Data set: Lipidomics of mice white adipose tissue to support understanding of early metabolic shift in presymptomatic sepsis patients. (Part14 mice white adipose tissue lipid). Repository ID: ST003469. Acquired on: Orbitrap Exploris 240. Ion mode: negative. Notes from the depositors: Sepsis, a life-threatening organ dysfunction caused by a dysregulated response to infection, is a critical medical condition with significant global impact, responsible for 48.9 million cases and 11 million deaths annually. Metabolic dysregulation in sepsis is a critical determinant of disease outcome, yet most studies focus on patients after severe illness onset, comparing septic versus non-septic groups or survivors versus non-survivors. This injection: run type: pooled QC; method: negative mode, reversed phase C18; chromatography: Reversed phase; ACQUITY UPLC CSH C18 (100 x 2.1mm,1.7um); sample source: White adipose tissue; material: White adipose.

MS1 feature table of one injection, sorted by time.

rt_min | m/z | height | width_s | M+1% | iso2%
2.07 | 889.369 | 4.2e5 | 6 | 76 | -
2.08 | 727.104 | 1.4e6 | 5 | 54 | 48
2.08 | 433.012 | 9.4e5 | 4 | 27 | 23
2.08 | 451.022 | 9.3e5 | 4 | 41 | 31
2.08 | 649.089 | 7.4e5 | 5 | 63 | -
2.08 | 597.101 | 7.1e5 | 3 | - | -
2.08 | 730.039 | 6.6e5 | 11 | - | -
2.08 | 678.062 | 5.9e5 | 5 | - | -
2.08 | 676.106 | 3.8e5 | 4 | 55 | 36
2.08 | 490.111 | 3.3e5 | 3 | - | -
2.09 | 712.028 | 1.2e6 | 5 | 69 | 54
2.10 | 701.999 | 1.6e6 | 5 | 59 | 65
2.10 | 683.077 | 9.0e5 | 5 | - | -
2.10 | 684.080 | 7.4e5 | 5 | - | -
2.10 | 685.075 | 6.0e5 | 6 | 48 | 19
2.10 | 1204.163 | 5.5e5 | 7 | 61 | 41
2.10 | 665.993 | 5.2e5 | 9 | - | -
2.10 | 1202.166 | 4.0e5 | 7 | 94 | -
2.11 | 668.033 | 6.0e5 | 11 | - | -
2.13 | 577.084 | 1.5e6 | 3 | 40 | 26
2.13 | 596.010 | 1.1e6 | 3 | 39 | 71
2.13 | 585.981 | 6.5e5 | 3 | 37 | 75
2.13 | 1052.169 | 5.0e5 | 3 | 60 | -
2.13 | 1050.169 | 4.5e5 | 4 | 105 | -
2.13 | 655.976 | 3.4e5 | 5 | - | -
2.15 | 606.038 | 8.7e5 | 3 | 40 | 23
2.15 | 497.092 | 4.3e5 | 5 | 53 | 72
2.15 | 710.049 | 3.7e5 | 4 | - | -
2.16 | 492.108 | 2.7e6 | 2 | 20 | 36
2.16 | 490.111 | 2.4e6 | 2 | 22 | -
2.16 | 785.093 | 4.0e5 | 4 | - | -
2.16 | 557.059 | 3.6e5 | 3 | 44 | -
2.17 | 206.973 | 2.6e6 | 12 | 5 | -
2.18 | 731.066 | 7.8e5 | 5 | 68 | 58
2.18 | 505.051 | 6.2e5 | 6 | 48 | 25
2.18 | 873.397 | 5.1e5 | 5 | 60 | 44
2.18 | 417.244 | 4.2e5 | 6 | - | -
2.18 | 541.142 | 4.1e5 | 5 | 41 | -
2.18 | 288.936 | 4.0e5 | 13 | - | -
2.18 | 643.084 | 3.6e5 | 3 | 62 | -
